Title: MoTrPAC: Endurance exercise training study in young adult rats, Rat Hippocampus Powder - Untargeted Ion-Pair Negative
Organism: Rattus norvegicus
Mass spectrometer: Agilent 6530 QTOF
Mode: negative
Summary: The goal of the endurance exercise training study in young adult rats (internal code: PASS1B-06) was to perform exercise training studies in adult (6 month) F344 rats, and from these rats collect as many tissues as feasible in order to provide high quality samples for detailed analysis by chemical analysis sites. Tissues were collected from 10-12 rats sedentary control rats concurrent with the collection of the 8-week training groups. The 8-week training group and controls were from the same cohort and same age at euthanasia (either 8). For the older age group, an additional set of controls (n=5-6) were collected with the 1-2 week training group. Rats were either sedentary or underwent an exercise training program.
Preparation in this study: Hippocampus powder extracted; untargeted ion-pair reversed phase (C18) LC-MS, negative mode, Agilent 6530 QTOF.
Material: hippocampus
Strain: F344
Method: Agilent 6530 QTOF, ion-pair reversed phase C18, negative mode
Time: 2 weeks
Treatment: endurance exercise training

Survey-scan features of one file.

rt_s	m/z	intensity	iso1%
67	826.906	4.4e4	22
67	860.988	4.4e4	25
67	336.991	4.2e4	11
67	1006.895	4.1e4	27
67	157.000	4.0e4	-
67	1056.953	4.0e4	33
67	1170.911	3.4e4	48
67	1154.936	3.2e4	48
67	1090.903	3.0e4	30
67	665.023	2.6e4	-
67	924.887	2.5e4	26
67	1186.886	2.5e4	46
67	646.914	2.3e4	15
67	305.041	2.3e4	11
67	1104.878	2.2e4	35
67	450.949	2.2e4	15
67	1040.978	2.1e4	34
67	239.008	2.1e4	-
67	1138.954	2.1e4	44
67	548.931	1.9e4	14
67	352.966	1.7e4	15
67	223.034	1.6e4	-
67	1089.909	1.6e4	-
67	1022.871	1.5e4	27
67	747.030	1.4e4	-
67	59.018	1.3e4	-
67	1122.980	1.1e4	38
67	994.918	1.1e4	25
67	814.930	1.1e4	27
67	387.049	1.0e4	-
67	716.945	9.7e3	-
67	1075.931	9.6e3	78
67	912.911	9.1e3	27
67	927.019	9.0e3	22
67	842.881	9.0e3	24
67	1122.916	8.8e3	56
67	798.955	8.6e3	-
67	1081.918	8.0e3	58
67	1130.911	8.0e3	55
67	1120.855	7.8e3	-
67	1010.893	7.7e3	35
67	830.902	7.3e3	-
67	700.971	7.3e3	-
67	1105.939	7.2e3	-
67	1174.912	7.1e3	30
67	1179.900	7.1e3	-
67	732.918	7.0e3	-
67	1032.924	6.6e3	61
67	1122.853	6.3e3	-
67	1064.941	6.2e3	96
67	1024.926	6.2e3	56
67	618.963	6.2e3	-
67	1129.912	5.9e3	-
67	1162.925	5.7e3	-
67	634.936	5.7e3	-
67	667.022	5.7e3	-
67	1080.918	5.7e3	-
68	763.006	4.3e4	19
68	403.025	3.8e4	12
68	942.995	2.2e4	25
68	485.032	1.8e4	16
68	744.896	1.7e4	18
68	567.040	1.2e4	20
68	1024.999	9.7e3	33
68	1113.932	6.5e3	98
73	145.062	5.6e4	7
73	214.049	1.6e4	-
73	325.126	6.2e3	-
74	402.165	2.4e4	16
74	410.128	6.5e3	21
75	381.110	6.8e4	17
75	631.139	4.7e4	-
75	756.154	4.3e4	-
75	749.081	3.8e4	-
75	881.168	3.5e4	-
75	1006.183	3.0e4	-
75	624.067	2.9e4	-
75	506.124	2.0e4	-
75	839.122	1.7e4	-
75	589.093	1.6e4	17
75	971.210	1.1e4	-
75	846.195	1.1e4	-
75	721.181	1.0e4	-
75	875.099	9.6e3	-
75	357.073	8.7e3	-
75	79.958	8.4e3	-
75	633.138	7.4e3	-
76	499.052	4.5e4	13
76	755.136	3.1e4	-
76	762.208	1.9e4	-
76	720.162	8.6e3	-
76	374.038	6.6e3	-
77	249.022	1.1e5	7
77	636.176	4.6e4	-
77	505.107	4.5e4	-
77	630.121	4.2e4	-
77	637.192	2.7e4	-
77	886.206	2.7e4	-
77	892.260	2.7e4	-
77	761.191	1.9e4	-
